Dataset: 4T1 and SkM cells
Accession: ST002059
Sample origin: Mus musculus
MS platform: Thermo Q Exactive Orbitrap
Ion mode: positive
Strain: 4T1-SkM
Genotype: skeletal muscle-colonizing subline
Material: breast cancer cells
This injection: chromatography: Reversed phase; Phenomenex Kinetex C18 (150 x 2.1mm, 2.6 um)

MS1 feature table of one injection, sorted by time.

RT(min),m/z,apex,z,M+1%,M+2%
1.53,117.055,1.6e4,-,-,-
1.53,152.036,1.4e4,-,-,-
1.54,414.456,2.0e4,-,-,-
1.54,152.071,1.7e4,-,-,-
1.54,226.159,1.5e4,-,-,-
1.54,128.118,1.5e4,-,-,-
1.55,249.127,3.2e4,-,-,-
1.55,113.036,3.1e4,-,-,-
1.55,97.040,2.5e4,-,-,-
1.55,264.989,1.5e4,-,-,-
1.56,190.144,2.4e4,-,-,-
1.56,82.019,1.4e4,-,-,-
1.56,153.125,7.5e4,-,-,-
1.56,72.937,1.6e4,-,-,-
1.56,165.091,1.6e4,-,-,-
1.57,110.522,1.3e5,-,-,-
1.57,129.054,1.9e4,-,-,-
1.57,267.268,1.4e4,-,-,-
1.58,233.149,4.8e4,-,-,-
1.58,241.116,2.8e4,-,-,-
1.59,326.217,9.2e4,-,-,-
1.59,68.993,1.7e4,-,-,-
1.60,130.123,2.1e4,-,-,-
1.60,90.020,1.2e4,-,-,-
1.61,171.993,2.2e5,-,-,-
1.61,137.987,1.6e5,-,-,-
1.61,169.977,8.2e4,-,-,-
1.61,204.087,3.1e4,-,-,-
1.61,129.054,2.4e4,-,-,-
1.61,126.091,2.1e4,-,-,-
1.61,609.091,1.6e4,-,-,-
1.61,225.148,1.3e4,-,-,-
1.61,279.159,2.1e5,-,-,-
1.61,176.972,1.5e5,-,-,-
1.61,180.159,1.1e5,-,-,-
1.61,246.144,8.0e4,-,-,-
1.61,250.147,5.5e4,-,-,-
1.61,140.982,4.4e4,-,-,-
1.61,381.085,4.1e4,-,-,-
1.61,342.156,3.5e4,-,-,-
1.61,219.542,2.6e4,-,-,-
1.61,107.085,1.8e4,-,-,-
1.61,129.074,1.3e4,-,-,-
1.62,359.103,2.8e5,1,13,-
1.62,186.956,2.7e5,-,-,-
1.62,240.180,2.3e5,-,-,-
1.62,212.149,1.2e5,-,-,-
1.62,227.983,9.9e4,-,-,-
1.62,148.977,9.1e4,-,-,-
1.62,164.136,7.4e4,-,-,-
1.62,127.075,7.0e4,-,-,-
1.62,115.075,6.6e4,-,-,-
1.62,109.101,5.1e4,-,-,-
1.62,405.009,4.6e4,-,-,-
1.62,85.065,4.0e4,-,-,-
1.62,133.086,3.6e4,-,-,-
1.62,584.088,3.5e4,-,-,-
1.62,138.055,3.5e4,-,-,-
1.62,118.967,3.4e4,-,-,-
1.62,185.154,3.1e4,-,-,-
1.62,127.112,2.7e4,-,-,-
1.62,174.112,2.3e4,-,-,-
1.62,108.536,2.2e4,-,-,-
1.62,215.164,1.6e4,-,-,-
1.62,199.029,1.6e4,-,-,-
1.62,237.221,1.4e4,-,-,-
1.63,242.100,2.0e5,-,-,-
1.63,100.033,2.0e5,-,-,-
1.63,170.563,8.5e4,-,-,-
1.63,99.014,6.0e4,-,-,-
1.63,211.131,5.6e4,-,-,-
1.63,109.515,4.0e4,-,-,-
1.63,140.962,4.0e4,-,-,-
1.63,299.091,3.4e4,-,-,-
1.63,184.097,2.2e4,-,-,-
1.63,341.003,1.9e4,-,-,-
1.63,111.080,1.7e4,-,-,-
1.63,202.107,3.8e4,-,-,-
1.63,184.961,1.6e4,-,-,-
1.64,293.170,2.7e4,-,-,-
1.64,168.123,1.5e4,-,-,-
1.65,279.197,1.3e5,2,29,-
1.65,110.522,1.2e5,-,-,-
1.65,608.089,8.9e4,-,-,-
1.65,283.263,7.7e4,-,-,-
1.65,167.977,7.1e4,-,-,-
1.65,98.060,4.7e4,-,-,-
1.65,186.468,4.3e4,-,-,-
1.65,153.998,4.1e4,-,-,-
1.65,204.967,4.1e4,-,-,-
1.65,96.044,3.6e4,-,-,-
1.65,158.972,2.9e4,-,-,-
1.65,271.226,2.7e4,-,-,-
1.65,129.055,2.5e4,-,-,-
1.65,130.977,2.2e4,-,-,-
1.65,630.070,2.1e4,-,-,-
1.65,230.982,1.9e4,-,-,-
1.65,108.518,1.1e5,-,-,-
1.65,124.039,7.3e4,-,-,-
1.65,101.509,3.9e4,-,-,-
1.65,163.965,2.6e4,-,-,-
1.66,155.070,3.0e4,-,-,-
1.66,97.065,1.9e4,-,-,-
1.67,378.718,2.8e5,-,-,-
1.67,128.951,1.8e5,-,-,-
1.67,260.160,1.3e5,-,-,-
1.67,111.984,8.2e4,-,-,-
1.67,135.970,4.9e4,-,-,-
1.67,139.050,2.9e4,-,-,-
1.67,171.959,2.8e4,-,-,-
1.67,200.996,2.8e4,-,-,-
1.67,121.040,2.6e4,-,-,-
1.67,125.082,2.6e4,-,-,-
1.67,127.967,2.2e4,-,-,-
1.67,145.954,2.1e4,-,-,-
1.67,187.985,2.1e4,-,-,-
1.67,172.977,9.5e4,-,-,-
1.67,194.118,8.2e4,-,-,-
1.67,161.970,6.4e4,-,-,-
1.67,214.003,2.8e4,-,-,-
1.68,234.170,1.4e5,-,-,-
1.68,125.071,9.0e4,-,-,-
1.68,75.100,2.7e4,-,-,-
1.68,120.081,3.6e5,-,-,-
1.68,511.046,1.5e5,-,-,-
1.68,116.972,4.8e4,-,-,-
1.68,201.148,3.6e4,-,-,-
1.69,606.783,4.0e5,-,-,-
1.69,417.907,3.8e5,3,74,-
1.69,606.532,3.5e5,2,70,-
1.69,175.139,3.5e5,-,-,-
1.69,323.200,2.3e5,-,-,-
1.69,197.152,2.2e5,-,-,-
1.69,247.167,2.0e5,-,-,-
1.69,281.150,1.4e5,-,-,-
1.69,133.975,1.2e5,-,-,-
1.69,183.136,6.9e4,-,-,-
1.70,233.150,3.2e5,-,-,-
1.70,100.510,2.6e5,-,-,-
1.70,344.182,1.3e5,-,-,-
1.70,280.163,9.4e4,-,-,-
1.70,286.176,5.9e4,-,-,-
1.70,166.098,4.3e4,-,-,-
1.70,227.163,3.7e4,-,-,-
1.70,706.084,3.5e5,-,-,-
1.70,706.227,3.0e5,-,-,-
1.70,705.940,2.9e5,-,-,-
1.70,823.597,2.8e5,2,52,-
1.70,617.949,2.2e5,-,-,-
1.70,823.430,2.0e5,3,164,-
1.70,706.513,1.7e5,-,-,-
1.70,112.520,1.6e5,-,-,-
1.70,215.655,1.2e5,-,-,-
1.70,300.192,4.4e4,-,-,-
1.70,349.234,4.0e4,-,-,-
1.71,298.097,3.3e5,-,-,-
1.71,157.084,1.9e5,-,-,-
1.71,326.208,1.6e5,-,-,-
1.71,305.157,8.4e4,-,-,-
1.71,166.087,7.5e4,-,-,-
1.71,305.244,4.9e4,-,-,-
1.71,142.087,4.1e4,-,-,-
1.71,190.979,2.9e4,-,-,-
1.72,248.186,3.4e5,-,-,-
1.72,319.223,1.8e5,-,-,-
1.72,275.197,1.1e5,-,-,-
1.72,400.735,9.6e4,-,-,-
1.72,203.092,6.1e4,-,-,-
1.72,100.014,4.2e4,-,-,-
1.72,261.145,4.2e5,-,-,-
1.72,363.249,1.0e5,-,-,-
1.73,295.166,2.9e5,-,-,-
1.73,150.128,1.9e5,-,-,-
1.73,263.142,9.6e4,-,-,-
1.73,125.964,5.1e4,-,-,-
1.73,651.130,4.4e5,-,-,-
1.73,714.726,4.4e5,-,-,-
1.73,650.899,4.1e5,-,-,-
1.73,769.425,4.0e5,-,-,-
1.73,779.611,3.9e5,-,-,-
1.73,714.643,3.8e5,-,-,-
1.73,705.474,3.6e5,-,-,-
1.73,779.519,3.5e5,-,-,-
1.73,659.748,3.3e5,-,-,-
1.73,100.076,3.1e5,-,-,-
1.73,779.428,3.0e5,-,-,-
1.73,846.067,3.0e5,-,-,-
1.73,845.966,3.0e5,-,-,-
1.73,714.811,2.9e5,-,-,-
1.73,846.167,2.9e5,-,-,-
1.73,650.822,2.7e5,-,-,-
1.73,845.767,2.7e5,2,120,-
1.73,659.825,2.6e5,-,-,-
1.73,845.867,2.6e5,-,-,-
1.73,714.894,2.5e5,-,-,-
1.73,768.970,2.4e5,-,-,-
1.73,857.772,2.3e5,-,-,-
1.73,306.228,2.3e5,-,-,-
1.73,857.470,2.3e5,-,-,-
1.73,769.516,2.2e5,-,-,-
